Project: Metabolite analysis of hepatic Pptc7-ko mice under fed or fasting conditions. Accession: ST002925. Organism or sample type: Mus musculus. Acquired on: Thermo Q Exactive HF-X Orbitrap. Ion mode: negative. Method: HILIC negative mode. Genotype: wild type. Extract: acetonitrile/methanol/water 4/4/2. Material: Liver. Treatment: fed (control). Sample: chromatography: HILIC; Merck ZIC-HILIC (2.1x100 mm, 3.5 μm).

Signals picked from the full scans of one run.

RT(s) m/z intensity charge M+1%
1231 76.9690 1.0e6 - -
1232 140.9854 1.5e6 - -
1233 155.0379 7.1e5 - -
1233 172.9171 6.5e5 - -
1236 155.0356 9.5e5 - -
1237 95.9792 1.6e6 - -
1238 88.9871 1.5e6 - -
1239 95.9792 1.6e6 - -
1240 120.0374 1.3e6 - -
1240 235.9730 6.4e5 - -
1241 116.0246 9.7e5 - -
1242 88.0395 1.6e6 - -
1242 140.9854 1.2e6 - -
1243 79.9564 3.7e6 - -
1243 112.9847 9.4e5 - -
1248 154.9661 9.4e5 - -
1248 75.0078 8.1e5 - -
1248 140.9854 1.5e6 - -
1248 172.9152 7.0e5 - -
1249 99.0054 9.8e5 - -
1249 129.0549 6.5e5 - -
1250 79.9564 4.5e6 - -
1250 111.9463 2.3e6 - -
1250 124.0065 1.4e6 - -
1251 120.0375 1.4e6 - -
1251 76.9690 1.0e6 - -
1252 155.0376 8.9e5 - -
1254 140.9854 1.5e6 - -
1254 154.8754 2.0e6 - -
1254 172.8093 1.5e6 - -
1254 140.9073 9.7e5 - -
1255 79.9564 2.8e6 - -
1255 124.0065 1.3e6 - -
1256 95.9792 1.6e6 - -
1258 155.1248 1.4e6 - -
1258 143.0204 9.0e5 - -
1259 95.9792 1.7e6 - -
1259 140.9854 1.2e6 - -
1259 171.1020 8.9e5 - -
1261 140.9854 1.5e6 - -
1262 151.0605 7.4e5 - -
1263 76.9690 1.1e6 - -
1263 140.9072 7.8e5 - -
1264 115.0392 7.5e5 - -
1265 84.9502 1.7e6 - -
1265 172.9993 6.6e5 - -
1265 116.0245 1.1e6 - -
1265 114.9353 8.4e5 - -
1267 157.0862 6.7e5 - -
1269 120.0374 1.2e6 - -
1269 116.0245 1.2e6 - -
1272 123.9012 8.7e5 - -
1273 84.9502 1.5e6 - -
1273 124.0065 1.2e6 - -
1275 120.0375 1.2e6 - -
1276 116.0245 1.1e6 - -
1276 155.1251 1.0e6 - -
1276 114.9354 1.0e6 - -
1276 141.1239 6.5e5 - -
1277 155.0375 6.7e5 - -
1279 84.9502 1.6e6 - -
1279 114.9354 9.1e5 - -
1281 140.9855 1.3e6 - -
1282 79.9564 1.9e6 - -
1282 101.0235 1.2e6 - -
1282 124.0065 8.2e5 - -
1284 155.1284 7.0e5 - -
1284 95.9792 9.1e5 - -
1284 154.9655 6.5e5 - -
1285 114.9354 1.0e6 - -
1286 116.0245 1.3e6 - -
1288 154.8761 1.7e6 - -
1288 120.0375 1.1e6 - -
1288 140.9077 1.1e6 - -
1288 172.8100 8.7e5 - -
1288 232.6944 7.2e5 - -
1290 116.0245 1.3e6 - -
1290 114.9354 1.1e6 - -
1291 155.1244 1.1e6 - -
1291 114.9354 9.8e5 - -
1291 141.1232 6.5e5 - -
1292 84.9502 1.6e6 - -
1293 101.0235 1.3e6 - -
1295 76.9691 7.5e5 - -
1297 112.9847 7.1e5 - -
1300 114.9354 1.1e6 - -
1300 140.9855 7.4e5 - -
1301 120.0374 8.4e5 - -
1302 101.0235 1.1e6 - -
1302 140.9855 8.0e5 - -
1302 76.9691 7.2e5 - -
1304 114.9354 1.3e6 - -
1306 101.0235 1.1e6 - -
1307 120.0375 8.6e5 - -
1307 112.0508 7.8e5 - -
1309 154.8760 1.1e6 - -
1310 120.0375 8.5e5 - -
1313 98.9481 1.1e6 - -
1315 126.9042 9.6e5 - -
1316 128.0345 9.4e5 - -
1316 101.0235 1.1e6 1 6
1316 116.9277 6.7e5 - -
1318 126.9042 1.4e6 - -
1318 197.9628 1.1e6 - -
1318 140.9077 9.2e5 - -
1318 155.1244 8.7e5 - -
1318 93.0085 7.1e5 - -
1318 374.2451 7.0e5 1 23
1318 146.8497 7.0e5 - -
1318 141.1233 6.8e5 - -
1318 98.9482 1.5e6 - -
1318 167.9311 1.3e6 - -
1319 112.0508 9.8e5 - -
1319 162.9817 2.5e6 - -
1319 96.0082 8.4e5 - -
1321 91.0292 1.6e6 - -
1321 158.9112 1.1e6 - -
1321 68.0132 7.9e5 - -
1322 116.0246 1.6e6 - -
1322 116.9277 1.1e6 - -
1323 160.9108 9.6e5 - -
1324 317.9024 7.6e5 - -
1325 76.9691 1.3e6 - -
1326 210.9315 2.4e6 - -
1326 208.9343 5.3e6 - -
1326 84.9502 3.1e6 - -
1326 232.6946 2.9e6 - -
1326 310.5476 1.6e6 - -
1326 292.5674 1.5e6 - -
1326 154.8759 1.4e6 - -
1326 233.1519 1.4e6 - -
1326 233.1592 1.2e6 - -
1326 232.8591 1.1e6 - -
1326 311.2524 7.4e5 - -
1326 172.8101 7.1e5 - -
1328 196.9019 2.0e6 - -
1328 286.9124 1.8e6 - -
1328 236.9182 1.5e6 - -
1328 233.9779 1.1e6 - -
1328 87.0078 1.0e6 - -
1328 136.9352 8.9e5 - -
1328 288.9092 8.4e5 - -
1328 174.9542 5.2e6 - -
1328 452.8179 5.1e6 - -
1328 295.8876 4.6e6 - -
1328 235.9209 4.0e6 - -
1328 214.9139 3.7e6 - -
1328 574.8040 2.0e6 - -
1328 354.8547 1.9e6 1 21
1328 155.9462 1.7e6 - -
1328 76.9690 1.5e6 - -
1328 276.8769 1.4e6 - -
1328 485.2831 1.3e6 - -
1328 256.8689 1.0e6 - -
1328 530.7949 7.6e5 - -
1328 295.8956 7.0e5 - -
1328 593.7572 7.0e5 - -
1329 550.7699 3.1e6 1 44
1329 490.8028 3.0e6 1 46
1329 336.8987 3.0e6 1 25
1329 434.8069 2.9e6 - -
1329 275.8798 1.8e6 - -
1329 471.8280 1.5e6 - -
1329 514.8360 1.5e6 1 24
1329 296.8847 1.5e6 - -
1329 393.8506 1.4e6 - -
1329 374.8626 1.0e6 - -
1329 513.7835 7.7e5 - -
1329 650.7294 7.7e5 - -
1329 96.9765 6.9e5 - -
1329 448.8464 3.9e6 1 34
1329 314.8949 1.8e6 - -
1329 130.9565 1.7e6 - -
1330 313.8979 4.7e6 - -
1330 632.7728 1.7e6 1 38
1330 628.7472 1.3e6 1 50
1330 156.9435 1.3e6 - -
1330 235.9282 1.2e6 - -
1330 91.0292 9.6e5 - -
1330 394.8474 9.0e5 - -
1330 236.9257 8.5e5 - -
1330 575.8032 7.7e5 - -
1331 512.8390 5.6e6 1 32
1331 392.8511 5.3e6 - -
1331 470.8284 4.9e6 - -
1331 573.8057 2.4e6 - -
1331 512.7844 2.1e6 - -
1331 76.9690 1.6e6 - -
1331 232.9916 1.5e6 - -
1331 453.8174 1.4e6 - -
1331 232.8620 1.3e6 - -
1331 435.8065 9.9e5 - -
1331 95.9792 9.8e5 - -
1331 437.8583 7.7e5 - -
1331 436.8046 7.4e5 - -
1331 135.9702 2.7e6 - -
1331 101.0235 1.1e6 - -
1331 278.9305 8.9e5 - -
1332 335.9026 6.9e5 - -
1332 128.0345 1.2e6 - -
